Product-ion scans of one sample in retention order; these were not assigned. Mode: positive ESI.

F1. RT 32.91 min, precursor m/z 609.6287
mz:227.200 ab:46, mz:255.232 ab:51, mz:283.263 ab:40, mz:291.196 ab:33
mz:292.198 ab:30, mz:439.210 ab:22, mz:479.236 ab:47, mz:497.246 ab:52
mz:535.297 ab:50, mz:553.308 ab:100

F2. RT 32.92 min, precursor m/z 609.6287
mz:298.365 ab:7, mz:312.381 ab:100, mz:355.031 ab:9, mz:553.377 ab:14
mz:554.319 ab:4, mz:574.527 ab:3, mz:591.598 ab:12, mz:592.591 ab:7
mz:597.859 ab:5, mz:598.593 ab:5

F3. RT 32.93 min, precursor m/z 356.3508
mz:184.206 ab:10, mz:212.237 ab:10, mz:282.316 ab:15, mz:284.331 ab:17
mz:296.331 ab:13, mz:314.343 ab:13, mz:326.343 ab:12, mz:338.342 ab:64
mz:339.326 ab:9, mz:356.354 ab:100

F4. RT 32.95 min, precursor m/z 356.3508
mz:282.293 ab:9, mz:296.331 ab:9, mz:311.243 ab:4, mz:312.314 ab:2
mz:314.383 ab:10, mz:321.364 ab:3, mz:327.293 ab:2, mz:328.381 ab:7
mz:338.346 ab:100, mz:339.310 ab:28

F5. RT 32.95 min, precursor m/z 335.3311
mz:95.085 ab:13, mz:97.101 ab:9, mz:109.101 ab:23, mz:111.117 ab:11
mz:123.117 ab:22, mz:125.096 ab:10, mz:137.133 ab:9, mz:149.133 ab:11
mz:167.143 ab:11, mz:335.335 ab:100

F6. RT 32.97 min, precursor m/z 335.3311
mz:109.139 ab:15, mz:111.131 ab:12, mz:123.134 ab:18, mz:125.048 ab:10
mz:137.165 ab:9, mz:149.156 ab:9, mz:209.226 ab:9, mz:233.231 ab:22
mz:251.237 ab:9, mz:317.342 ab:100

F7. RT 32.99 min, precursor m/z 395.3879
mz:95.085 ab:52, mz:97.101 ab:65, mz:109.101 ab:100, mz:111.117 ab:74
mz:123.117 ab:90, mz:137.133 ab:60, mz:151.148 ab:85, mz:165.164 ab:42
mz:191.180 ab:33, mz:395.388 ab:45

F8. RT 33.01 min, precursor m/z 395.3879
mz:109.113 ab:15, mz:123.111 ab:13, mz:137.129 ab:12, mz:151.132 ab:24
mz:165.147 ab:13, mz:191.180 ab:12, mz:193.197 ab:9, mz:335.342 ab:10
mz:351.347 ab:13, mz:377.394 ab:100

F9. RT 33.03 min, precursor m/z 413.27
mz:217.224 ab:9, mz:273.257 ab:8, mz:301.148 ab:100, mz:352.413 ab:22
mz:353.438 ab:12, mz:357.298 ab:28, mz:366.451 ab:11, mz:377.446 ab:8
mz:395.426 ab:54, mz:396.430 ab:13

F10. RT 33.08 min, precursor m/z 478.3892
mz:123.086 ab:3, mz:151.189 ab:5, mz:300.325 ab:8, mz:391.229 ab:9
mz:419.338 ab:2, mz:422.223 ab:3, mz:423.366 ab:4, mz:443.475 ab:2
mz:460.557 ab:63, mz:461.380 ab:100

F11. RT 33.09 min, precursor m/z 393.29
mz:113.103 ab:17, mz:149.044 ab:37, mz:150.036 ab:40, mz:151.060 ab:29
mz:280.207 ab:31, mz:281.175 ab:47, mz:335.392 ab:60, mz:351.404 ab:12
mz:375.392 ab:77, mz:376.301 ab:100

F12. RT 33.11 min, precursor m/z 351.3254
mz:95.085 ab:60, mz:97.101 ab:34, mz:109.101 ab:77, mz:111.117 ab:35
mz:123.117 ab:81, mz:137.133 ab:100, mz:151.148 ab:46, mz:183.138 ab:72
mz:333.316 ab:65, mz:351.324 ab:72

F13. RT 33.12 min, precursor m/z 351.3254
mz:165.182 ab:8, mz:207.188 ab:13, mz:239.216 ab:9, mz:249.269 ab:8
mz:253.211 ab:10, mz:267.242 ab:17, mz:281.291 ab:9, mz:305.366 ab:12
mz:315.347 ab:14, mz:333.361 ab:100

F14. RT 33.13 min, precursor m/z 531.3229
mz:213.032 ab:4, mz:269.094 ab:4, mz:292.202 ab:7, mz:307.073 ab:3
mz:307.110 ab:5, mz:363.165 ab:29, mz:419.198 ab:100, mz:475.261 ab:31
mz:512.422 ab:2, mz:531.320 ab:3

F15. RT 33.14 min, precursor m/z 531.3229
mz:419.166 ab:10, mz:475.228 ab:100, mz:475.868 ab:3, mz:513.393 ab:6

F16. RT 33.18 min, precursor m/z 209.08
mz:83.064 ab:1, mz:123.133 ab:3, mz:149.017 ab:83, mz:151.146 ab:1
mz:153.077 ab:1, mz:167.023 ab:44, mz:173.217 ab:2, mz:181.190 ab:3
mz:189.918 ab:4, mz:191.059 ab:100

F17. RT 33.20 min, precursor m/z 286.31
mz:85.116 ab:4, mz:135.080 ab:3, mz:151.075 ab:3, mz:177.175 ab:5
mz:223.225 ab:4, mz:227.192 ab:5, mz:250.736 ab:8, mz:268.286 ab:100
mz:269.194 ab:42, mz:269.855 ab:4

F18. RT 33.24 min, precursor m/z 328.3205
mz:97.101 ab:1, mz:270.316 ab:1, mz:280.300 ab:2, mz:285.299 ab:1
mz:298.311 ab:33, mz:300.291 ab:1, mz:310.311 ab:3, mz:311.294 ab:2
mz:328.321 ab:100

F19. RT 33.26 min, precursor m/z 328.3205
mz:198.247 ab:1, mz:251.152 ab:1, mz:254.315 ab:2, mz:272.279 ab:2
mz:293.206 ab:1, mz:298.332 ab:100, mz:310.352 ab:36, mz:311.313 ab:74

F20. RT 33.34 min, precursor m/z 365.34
mz:123.167 ab:10, mz:137.168 ab:10, mz:151.185 ab:11, mz:225.252 ab:14
mz:253.264 ab:13, mz:281.232 ab:20, mz:295.355 ab:11, mz:307.300 ab:11
mz:329.376 ab:18, mz:347.346 ab:100

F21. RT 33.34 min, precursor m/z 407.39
mz:95.085 ab:38, mz:97.101 ab:23, mz:109.101 ab:77, mz:111.117 ab:37
mz:123.117 ab:100, mz:137.133 ab:41, mz:151.148 ab:33, mz:349.347 ab:28
mz:365.378 ab:27, mz:389.376 ab:25

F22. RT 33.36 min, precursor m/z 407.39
mz:109.127 ab:11, mz:123.121 ab:18, mz:151.199 ab:12, mz:165.154 ab:10
mz:277.101 ab:7, mz:295.118 ab:25, mz:349.345 ab:18, mz:351.325 ab:10
mz:371.404 ab:11, mz:389.397 ab:100

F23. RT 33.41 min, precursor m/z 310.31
mz:83.119 ab:6, mz:137.173 ab:6, mz:156.196 ab:8, mz:184.176 ab:34
mz:198.199 ab:51, mz:212.220 ab:77, mz:226.265 ab:77, mz:240.222 ab:94
mz:254.277 ab:100, mz:292.346 ab:15

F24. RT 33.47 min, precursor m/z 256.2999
mz:109.125 ab:5, mz:157.094 ab:4, mz:196.117 ab:16, mz:200.135 ab:5
mz:201.129 ab:14, mz:203.220 ab:29, mz:210.145 ab:6, mz:221.243 ab:80
mz:238.236 ab:43, mz:239.229 ab:100

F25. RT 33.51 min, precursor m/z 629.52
mz:363.275 ab:2, mz:431.337 ab:23, mz:461.336 ab:3, mz:475.400 ab:7
mz:487.400 ab:3, mz:500.408 ab:1, mz:517.398 ab:42, mz:543.462 ab:9
mz:614.500 ab:2, mz:629.524 ab:100

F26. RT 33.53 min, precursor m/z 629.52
mz:341.330 ab:4, mz:342.306 ab:5, mz:364.251 ab:4, mz:431.343 ab:21
mz:461.332 ab:6, mz:475.429 ab:3, mz:487.400 ab:8, mz:517.430 ab:100
mz:543.487 ab:15, mz:612.523 ab:3

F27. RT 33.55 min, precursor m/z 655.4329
mz:385.105 ab:11, mz:543.618 ab:19, mz:579.265 ab:16, mz:581.337 ab:17
mz:597.427 ab:36, mz:599.399 ab:36, mz:610.367 ab:16, mz:619.438 ab:16
mz:637.536 ab:92, mz:638.436 ab:100

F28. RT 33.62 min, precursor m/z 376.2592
mz:207.146 ab:100, mz:208.115 ab:58, mz:263.267 ab:45, mz:264.199 ab:57
mz:293.242 ab:29, mz:319.270 ab:17, mz:320.216 ab:15, mz:341.311 ab:18
mz:358.331 ab:62, mz:359.293 ab:45

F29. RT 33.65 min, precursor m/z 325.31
mz:95.086 ab:11, mz:97.101 ab:9, mz:109.101 ab:9, mz:111.117 ab:5
mz:123.117 ab:6, mz:135.117 ab:7, mz:282.315 ab:6, mz:289.290 ab:8
mz:307.300 ab:36, mz:325.308 ab:100

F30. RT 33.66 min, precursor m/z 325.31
mz:69.103 ab:16, mz:81.076 ab:6, mz:109.088 ab:6, mz:121.127 ab:6
mz:123.126 ab:12, mz:135.140 ab:7, mz:153.156 ab:6, mz:257.271 ab:26
mz:269.301 ab:6, mz:307.302 ab:100

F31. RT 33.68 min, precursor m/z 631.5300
mz:431.393 ab:6, mz:432.392 ab:13, mz:433.376 ab:5, mz:476.460 ab:8
mz:488.455 ab:5, mz:517.472 ab:17, mz:518.463 ab:100, mz:519.427 ab:52
mz:544.554 ab:9, mz:545.594 ab:5

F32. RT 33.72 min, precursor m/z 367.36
mz:95.107 ab:7, mz:109.094 ab:6, mz:111.070 ab:8, mz:123.110 ab:13
mz:137.113 ab:11, mz:191.188 ab:6, mz:309.324 ab:14, mz:311.261 ab:11
mz:331.359 ab:22, mz:349.394 ab:100

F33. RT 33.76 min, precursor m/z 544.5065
mz:140.109 ab:5, mz:405.392 ab:47, mz:431.384 ab:11, mz:432.385 ab:100
mz:433.360 ab:8, mz:488.356 ab:12, mz:489.436 ab:7, mz:501.319 ab:7
mz:526.450 ab:8, mz:527.401 ab:10

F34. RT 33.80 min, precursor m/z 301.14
mz:153.176 ab:19, mz:188.970 ab:13, mz:201.250 ab:14, mz:227.255 ab:15
mz:241.270 ab:10, mz:255.229 ab:15, mz:259.134 ab:10, mz:282.353 ab:63
mz:283.320 ab:100, mz:284.207 ab:17

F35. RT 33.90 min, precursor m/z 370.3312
mz:95.117 ab:2, mz:109.099 ab:2, mz:111.121 ab:2, mz:123.075 ab:2
mz:323.383 ab:5, mz:328.376 ab:11, mz:334.357 ab:25, mz:335.359 ab:6
mz:352.352 ab:100, mz:353.341 ab:4

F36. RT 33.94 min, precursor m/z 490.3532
mz:151.123 ab:7, mz:329.209 ab:15, mz:336.393 ab:2, mz:378.322 ab:4
mz:427.335 ab:2, mz:434.397 ab:5, mz:454.461 ab:2, mz:455.330 ab:16
mz:473.358 ab:100, mz:474.052 ab:4

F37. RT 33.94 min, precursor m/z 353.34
mz:95.085 ab:38, mz:97.101 ab:39, mz:109.101 ab:100, mz:111.117 ab:38
mz:121.101 ab:24, mz:123.117 ab:53, mz:125.096 ab:32, mz:137.133 ab:27
mz:149.133 ab:53, mz:151.148 ab:37

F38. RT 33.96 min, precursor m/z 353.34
mz:97.117 ab:12, mz:109.041 ab:17, mz:111.084 ab:11, mz:123.128 ab:20
mz:125.091 ab:14, mz:191.201 ab:28, mz:297.208 ab:11, mz:317.329 ab:50
mz:335.307 ab:100, mz:336.333 ab:29

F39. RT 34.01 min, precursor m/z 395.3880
mz:95.085 ab:47, mz:97.101 ab:55, mz:109.101 ab:100, mz:111.117 ab:69
mz:123.117 ab:95, mz:137.133 ab:56, mz:149.133 ab:37, mz:151.148 ab:76
mz:165.164 ab:34, mz:395.388 ab:50

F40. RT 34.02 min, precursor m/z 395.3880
mz:109.075 ab:12, mz:123.093 ab:10, mz:137.083 ab:11, mz:151.118 ab:14
mz:165.196 ab:11, mz:191.127 ab:10, mz:233.271 ab:8, mz:351.401 ab:10
mz:359.371 ab:24, mz:377.344 ab:100

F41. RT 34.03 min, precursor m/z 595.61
mz:95.086 ab:3, mz:159.080 ab:11, mz:215.143 ab:3, mz:227.201 ab:14
mz:239.235 ab:3, mz:255.232 ab:12, mz:298.310 ab:100, mz:322.015 ab:5
mz:465.255 ab:6, mz:539.339 ab:3

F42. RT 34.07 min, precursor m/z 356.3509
mz:212.265 ab:8, mz:240.218 ab:3, mz:282.281 ab:3, mz:296.227 ab:7
mz:300.277 ab:14, mz:314.342 ab:6, mz:326.398 ab:4, mz:328.369 ab:11
mz:338.349 ab:100, mz:339.315 ab:30

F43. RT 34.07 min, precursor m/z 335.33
mz:95.085 ab:16, mz:97.101 ab:14, mz:109.101 ab:27, mz:111.117 ab:13
mz:123.117 ab:29, mz:125.096 ab:16, mz:137.133 ab:13, mz:149.133 ab:14
mz:167.143 ab:14, mz:335.335 ab:100

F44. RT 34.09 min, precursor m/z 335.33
mz:95.105 ab:9, mz:97.135 ab:12, mz:109.060 ab:11, mz:123.072 ab:23
mz:125.028 ab:11, mz:149.135 ab:11, mz:167.122 ab:33, mz:177.145 ab:10
mz:233.169 ab:12, mz:317.305 ab:100

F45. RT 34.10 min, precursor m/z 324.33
mz:95.120 ab:8, mz:125.136 ab:9, mz:156.125 ab:8, mz:226.250 ab:10
mz:254.283 ab:17, mz:268.302 ab:10, mz:279.189 ab:56, mz:289.276 ab:54
mz:306.333 ab:24, mz:307.349 ab:100

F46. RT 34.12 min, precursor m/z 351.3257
mz:95.085 ab:59, mz:97.101 ab:37, mz:109.101 ab:77, mz:113.060 ab:33
mz:123.117 ab:79, mz:137.133 ab:100, mz:151.148 ab:38, mz:183.138 ab:89
mz:333.316 ab:59, mz:351.324 ab:64

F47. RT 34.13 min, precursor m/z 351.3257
mz:165.187 ab:8, mz:207.178 ab:13, mz:225.195 ab:10, mz:239.211 ab:11
mz:249.241 ab:8, mz:253.230 ab:9, mz:267.228 ab:13, mz:305.328 ab:13
mz:315.311 ab:13, mz:333.361 ab:100

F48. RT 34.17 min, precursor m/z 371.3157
mz:111.070 ab:9, mz:129.031 ab:46, mz:130.025 ab:17, mz:147.030 ab:35
mz:148.046 ab:14, mz:241.238 ab:19, mz:242.216 ab:27, mz:259.267 ab:63
mz:260.219 ab:100, mz:354.415 ab:16

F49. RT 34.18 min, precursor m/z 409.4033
mz:95.085 ab:49, mz:97.101 ab:57, mz:109.101 ab:75, mz:111.117 ab:52
mz:123.117 ab:100, mz:125.133 ab:23, mz:137.133 ab:47, mz:151.148 ab:39
mz:165.164 ab:22, mz:353.263 ab:23

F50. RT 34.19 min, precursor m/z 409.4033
mz:109.080 ab:11, mz:111.116 ab:8, mz:123.162 ab:22, mz:137.183 ab:10
mz:151.141 ab:12, mz:165.137 ab:10, mz:193.239 ab:11, mz:353.277 ab:19
mz:373.394 ab:17, mz:391.358 ab:100

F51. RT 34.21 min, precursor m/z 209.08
mz:109.141 ab:2, mz:135.156 ab:2, mz:139.172 ab:2, mz:149.026 ab:100
mz:153.125 ab:1, mz:163.099 ab:3, mz:166.999 ab:49, mz:167.814 ab:1
mz:191.060 ab:86

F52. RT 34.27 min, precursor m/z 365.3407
mz:95.085 ab:54, mz:109.101 ab:89, mz:113.060 ab:100, mz:123.117 ab:91
mz:137.096 ab:44, mz:137.133 ab:76, mz:151.148 ab:62, mz:155.107 ab:44
mz:347.331 ab:38, mz:365.340 ab:80

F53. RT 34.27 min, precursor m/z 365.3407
mz:211.174 ab:16, mz:225.212 ab:20, mz:239.232 ab:19, mz:253.218 ab:18
mz:267.224 ab:17, mz:281.242 ab:27, mz:295.268 ab:18, mz:309.258 ab:15
mz:319.379 ab:29, mz:347.326 ab:100

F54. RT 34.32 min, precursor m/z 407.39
mz:95.085 ab:47, mz:97.101 ab:27, mz:109.101 ab:76, mz:111.117 ab:27
mz:123.117 ab:100, mz:137.133 ab:36, mz:151.148 ab:32, mz:165.164 ab:20
mz:349.347 ab:25, mz:365.378 ab:27

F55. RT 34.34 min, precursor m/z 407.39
mz:109.103 ab:11, mz:123.109 ab:17, mz:165.201 ab:10, mz:179.169 ab:5
mz:193.205 ab:6, mz:295.151 ab:16, mz:349.391 ab:23, mz:351.323 ab:6
mz:371.346 ab:14, mz:389.347 ab:100

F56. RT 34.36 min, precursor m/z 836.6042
mz:227.168 ab:100, mz:255.291 ab:2, mz:359.330 ab:1, mz:487.375 ab:4
mz:531.492 ab:1, mz:637.393 ab:1, mz:651.597 ab:65, mz:777.643 ab:1
mz:818.572 ab:3, mz:819.660 ab:17

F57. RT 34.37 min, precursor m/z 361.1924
mz:249.068 ab:22, mz:305.131 ab:84, mz:361.193 ab:100

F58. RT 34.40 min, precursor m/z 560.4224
mz:417.320 ab:14, mz:473.280 ab:100, mz:476.324 ab:15, mz:502.503 ab:17
mz:503.426 ab:27, mz:504.360 ab:42, mz:515.467 ab:19, mz:541.463 ab:36
mz:542.522 ab:96, mz:543.460 ab:77

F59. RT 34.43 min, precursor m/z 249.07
mz:109.143 ab:19, mz:149.136 ab:10, mz:163.201 ab:8, mz:179.080 ab:20
mz:189.237 ab:17, mz:193.054 ab:21, mz:203.210 ab:10, mz:213.184 ab:12
mz:221.220 ab:11, mz:231.216 ab:100

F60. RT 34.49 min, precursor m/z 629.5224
mz:363.275 ab:2, mz:431.337 ab:23, mz:461.336 ab:3, mz:475.400 ab:7
mz:487.401 ab:3, mz:500.408 ab:1, mz:517.398 ab:42, mz:543.462 ab:8
mz:614.501 ab:2, mz:629.524 ab:100

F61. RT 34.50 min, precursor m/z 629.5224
mz:364.321 ab:4, mz:431.386 ab:22, mz:461.371 ab:5, mz:475.465 ab:3
mz:487.457 ab:8, mz:500.460 ab:1, mz:517.462 ab:100, mz:543.515 ab:15
mz:573.476 ab:1, mz:599.577 ab:2

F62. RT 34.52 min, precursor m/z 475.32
mz:361.252 ab:2, mz:362.250 ab:6, mz:363.247 ab:11, mz:417.399 ab:7
mz:418.365 ab:51, mz:419.289 ab:100, mz:457.510 ab:4

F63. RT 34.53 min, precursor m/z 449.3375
mz:109.069 ab:5, mz:123.091 ab:9, mz:151.173 ab:5, mz:165.179 ab:7
mz:307.192 ab:4, mz:389.420 ab:4, mz:391.429 ab:7, mz:403.472 ab:5
mz:413.433 ab:10, mz:431.432 ab:100

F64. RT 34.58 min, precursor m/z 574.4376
mz:461.435 ab:21, mz:515.450 ab:25, mz:516.475 ab:26, mz:517.430 ab:16
mz:518.499 ab:22, mz:529.359 ab:53, mz:539.439 ab:19, mz:555.515 ab:38
mz:556.458 ab:100, mz:557.445 ab:39

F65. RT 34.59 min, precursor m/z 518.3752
mz:305.129 ab:2, mz:361.193 ab:66, mz:363.276 ab:1, mz:364.279 ab:2
mz:417.256 ab:100, mz:431.337 ab:3, mz:432.340 ab:11, mz:459.418 ab:1
mz:473.318 ab:49

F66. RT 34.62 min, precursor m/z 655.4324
mz:95.085 ab:39, mz:185.186 ab:17, mz:195.101 ab:19, mz:345.373 ab:16
mz:396.913 ab:17, mz:543.399 ab:100, mz:599.271 ab:36, mz:644.201 ab:22

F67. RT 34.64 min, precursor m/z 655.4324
mz:475.524 ab:10, mz:529.434 ab:20, mz:543.405 ab:85, mz:579.451 ab:13
mz:581.580 ab:17, mz:597.530 ab:22, mz:599.352 ab:30, mz:619.516 ab:12
mz:637.572 ab:43, mz:638.378 ab:100

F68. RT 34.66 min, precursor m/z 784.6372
mz:120.966 ab:8, mz:184.074 ab:100, mz:207.998 ab:60, mz:312.326 ab:67
mz:312.362 ab:15, mz:361.193 ab:89, mz:417.256 ab:77, mz:473.319 ab:22
mz:577.519 ab:17, mz:599.504 ab:10

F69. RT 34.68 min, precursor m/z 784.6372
mz:208.051 ab:1, mz:298.340 ab:1, mz:312.304 ab:20, mz:361.181 ab:3
mz:417.265 ab:12, mz:473.323 ab:100, mz:599.592 ab:3, mz:766.757 ab:1

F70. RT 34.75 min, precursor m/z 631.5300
mz:431.337 ab:5, mz:432.340 ab:13, mz:433.344 ab:6, mz:476.404 ab:8
mz:517.398 ab:5, mz:518.401 ab:24, mz:519.404 ab:17, mz:544.466 ab:5
mz:545.468 ab:4, mz:631.531 ab:100

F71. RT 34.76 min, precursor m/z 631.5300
mz:431.425 ab:8, mz:432.411 ab:17, mz:433.397 ab:6, mz:462.399 ab:4
mz:476.470 ab:6, mz:488.488 ab:7, mz:518.517 ab:100, mz:519.434 ab:48
mz:544.563 ab:15, mz:545.520 ab:7

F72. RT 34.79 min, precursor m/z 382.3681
mz:322.402 ab:10, mz:323.371 ab:18, mz:324.352 ab:12, mz:326.216 ab:3
mz:340.369 ab:8, mz:347.403 ab:3, mz:352.410 ab:9, mz:354.388 ab:95
mz:364.344 ab:100, mz:365.360 ab:15

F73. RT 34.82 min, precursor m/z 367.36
mz:109.086 ab:9, mz:111.094 ab:10, mz:123.118 ab:16, mz:137.109 ab:10
mz:149.112 ab:8, mz:191.165 ab:10, mz:309.325 ab:12, mz:311.206 ab:8
mz:331.342 ab:29, mz:349.315 ab:100

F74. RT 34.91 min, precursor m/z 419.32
mz:85.114 ab:17, mz:113.100 ab:13, mz:127.101 ab:47, mz:261.088 ab:12
mz:275.087 ab:50, mz:279.117 ab:16, mz:293.172 ab:55, mz:362.238 ab:33
mz:363.216 ab:100, mz:401.385 ab:42

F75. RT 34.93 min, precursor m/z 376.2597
mz:207.171 ab:100, mz:208.163 ab:58, mz:263.276 ab:46, mz:264.221 ab:55
mz:293.189 ab:34, mz:302.295 ab:24, mz:319.325 ab:14, mz:320.342 ab:21
mz:358.442 ab:62, mz:359.283 ab:48

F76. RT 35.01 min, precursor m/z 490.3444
mz:90.948 ab:11, mz:109.101 ab:18, mz:128.935 ab:10, mz:150.010 ab:12
mz:241.073 ab:10, mz:377.189 ab:22, mz:378.190 ab:100, mz:378.298 ab:44
mz:434.252 ab:29, mz:451.136 ab:10

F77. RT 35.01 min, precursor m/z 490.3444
mz:123.041 ab:3, mz:311.303 ab:3, mz:329.179 ab:11, mz:378.330 ab:10
mz:433.471 ab:9, mz:434.275 ab:48, mz:454.653 ab:7, mz:455.327 ab:25
mz:472.538 ab:44, mz:473.345 ab:100

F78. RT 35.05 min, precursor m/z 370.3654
mz:123.124 ab:4, mz:296.369 ab:7, mz:314.330 ab:22, mz:324.366 ab:12
mz:325.364 ab:5, mz:334.389 ab:7, mz:335.377 ab:23, mz:340.416 ab:5
mz:352.405 ab:100, mz:353.376 ab:13

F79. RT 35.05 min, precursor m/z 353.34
mz:95.085 ab:43, mz:97.101 ab:51, mz:109.101 ab:100, mz:111.117 ab:54
mz:123.117 ab:71, mz:125.096 ab:38, mz:137.133 ab:47, mz:149.133 ab:52
mz:297.161 ab:40, mz:335.331 ab:58

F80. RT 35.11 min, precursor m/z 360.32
mz:109.098 ab:1, mz:130.118 ab:1, mz:144.099 ab:1, mz:206.900 ab:1
mz:220.112 ab:1, mz:249.068 ab:7, mz:281.086 ab:1, mz:305.131 ab:53
mz:323.271 ab:1, mz:360.325 ab:100

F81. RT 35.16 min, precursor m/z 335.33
mz:95.085 ab:10, mz:97.101 ab:9, mz:109.101 ab:17, mz:123.117 ab:19
mz:125.096 ab:12, mz:149.133 ab:9, mz:167.143 ab:12, mz:191.180 ab:9
mz:317.321 ab:9, mz:335.334 ab:100

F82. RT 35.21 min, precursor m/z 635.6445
mz:94.122 ab:3, mz:224.200 ab:3, mz:280.234 ab:3, mz:359.760 ab:4
mz:364.371 ab:4, mz:402.098 ab:3, mz:413.837 ab:3, mz:467.196 ab:13
mz:523.261 ab:100, mz:579.323 ab:55

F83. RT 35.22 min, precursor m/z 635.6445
mz:298.346 ab:12, mz:303.331 ab:2, mz:321.260 ab:4, mz:338.325 ab:100
mz:523.343 ab:4, mz:577.515 ab:1, mz:579.312 ab:33, mz:580.363 ab:4
mz:617.476 ab:5, mz:618.366 ab:5

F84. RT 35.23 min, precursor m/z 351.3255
mz:95.085 ab:69, mz:97.101 ab:39, mz:109.101 ab:94, mz:111.117 ab:36
mz:123.117 ab:94, mz:137.133 ab:100, mz:151.148 ab:52, mz:183.138 ab:57
mz:333.316 ab:59, mz:351.323 ab:94

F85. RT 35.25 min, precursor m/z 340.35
mz:199.183 ab:3, mz:227.206 ab:3, mz:241.298 ab:2, mz:242.264 ab:3
mz:270.268 ab:3, mz:284.327 ab:3, mz:303.371 ab:4, mz:304.380 ab:7
mz:305.362 ab:48, mz:323.374 ab:100

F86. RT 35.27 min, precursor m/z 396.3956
mz:109.095 ab:7, mz:298.336 ab:9, mz:323.325 ab:10, mz:327.225 ab:7
mz:338.395 ab:9, mz:340.422 ab:8, mz:350.412 ab:8, mz:354.425 ab:19
mz:378.406 ab:100, mz:379.316 ab:13

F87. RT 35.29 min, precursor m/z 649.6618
mz:184.153 ab:2, mz:312.348 ab:100, mz:338.330 ab:35, mz:517.537 ab:2
mz:575.609 ab:2, mz:589.615 ab:3, mz:591.716 ab:1, mz:593.347 ab:5
mz:631.593 ab:5, mz:632.696 ab:3

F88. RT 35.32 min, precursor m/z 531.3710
mz:227.087 ab:4, mz:403.330 ab:5, mz:419.198 ab:5, mz:473.468 ab:5
mz:474.292 ab:10, mz:475.351 ab:61, mz:486.567 ab:5, mz:496.151 ab:12
mz:513.471 ab:100, mz:514.498 ab:10

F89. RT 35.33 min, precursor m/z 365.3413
mz:95.085 ab:54, mz:109.101 ab:95, mz:113.060 ab:100, mz:123.117 ab:91
mz:137.096 ab:40, mz:137.133 ab:77, mz:151.148 ab:63, mz:155.107 ab:40
mz:347.331 ab:37, mz:365.341 ab:67

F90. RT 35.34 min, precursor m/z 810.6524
mz:120.966 ab:13, mz:184.074 ab:100, mz:207.998 ab:81, mz:227.201 ab:12
mz:265.252 ab:3, mz:339.291 ab:7, mz:361.193 ab:5, mz:417.258 ab:4
mz:603.534 ab:22, mz:625.520 ab:24

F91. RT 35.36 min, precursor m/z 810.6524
mz:208.047 ab:2, mz:338.351 ab:7, mz:361.184 ab:5, mz:417.256 ab:16
mz:473.303 ab:100, mz:603.562 ab:1, mz:625.573 ab:19, mz:723.630 ab:2
mz:792.652 ab:3, mz:793.594 ab:2

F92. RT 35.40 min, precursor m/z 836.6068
mz:199.171 ab:3, mz:227.186 ab:100, mz:255.235 ab:6, mz:283.296 ab:5
mz:487.363 ab:4, mz:531.436 ab:2, mz:651.627 ab:88, mz:777.572 ab:2
mz:818.841 ab:5, mz:819.708 ab:16

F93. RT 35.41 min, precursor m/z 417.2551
mz:249.068 ab:2, mz:305.131 ab:25, mz:361.194 ab:100, mz:417.256 ab:12

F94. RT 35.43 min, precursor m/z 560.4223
mz:111.029 ab:21, mz:157.853 ab:18, mz:169.890 ab:19, mz:199.789 ab:21
mz:305.109 ab:23, mz:361.195 ab:52, mz:363.157 ab:17, mz:417.255 ab:100
mz:469.936 ab:22, mz:473.318 ab:43

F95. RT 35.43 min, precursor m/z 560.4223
mz:473.255 ab:100, mz:476.406 ab:10, mz:502.424 ab:23, mz:503.386 ab:14
mz:504.393 ab:23, mz:515.181 ab:12, mz:525.359 ab:25, mz:541.555 ab:24
mz:542.550 ab:66, mz:543.453 ab:80

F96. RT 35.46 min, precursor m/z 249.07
mz:109.116 ab:17, mz:121.062 ab:12, mz:123.157 ab:21, mz:135.162 ab:13
mz:137.134 ab:23, mz:187.133 ab:16, mz:203.230 ab:13, mz:207.216 ab:16
mz:221.178 ab:15, mz:231.181 ab:100

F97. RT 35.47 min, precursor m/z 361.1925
mz:207.136 ab:1, mz:249.068 ab:74, mz:250.071 ab:34, mz:305.131 ab:100
mz:306.134 ab:71, mz:361.194 ab:47

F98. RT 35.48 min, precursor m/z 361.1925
mz:207.056 ab:2, mz:249.058 ab:2, mz:250.171 ab:3, mz:305.125 ab:84
mz:306.139 ab:100, mz:344.309 ab:3, mz:345.351 ab:2

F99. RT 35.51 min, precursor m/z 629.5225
mz:363.274 ab:2, mz:364.282 ab:1, mz:431.337 ab:23, mz:461.336 ab:3
mz:475.400 ab:7, mz:487.401 ab:3, mz:517.398 ab:44, mz:543.462 ab:8
mz:614.500 ab:2, mz:629.524 ab:100

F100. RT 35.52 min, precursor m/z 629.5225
mz:364.309 ab:4, mz:431.375 ab:23, mz:461.335 ab:5, mz:475.444 ab:2
mz:487.419 ab:8, mz:500.574 ab:1, mz:517.394 ab:100, mz:518.079 ab:3
mz:543.521 ab:15, mz:599.568 ab:2

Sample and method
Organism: Homo sapiens
MS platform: LTQ Orbitrap Velos
Sample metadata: material: primary human microvascular endothelial cells; method: lipidomics, positive mode, HSS T3 column, LTQ Orbitrap Velos; treatment: mock infection; time: 36 h; extract: MPLEx chloroform phase (lipids)
Project: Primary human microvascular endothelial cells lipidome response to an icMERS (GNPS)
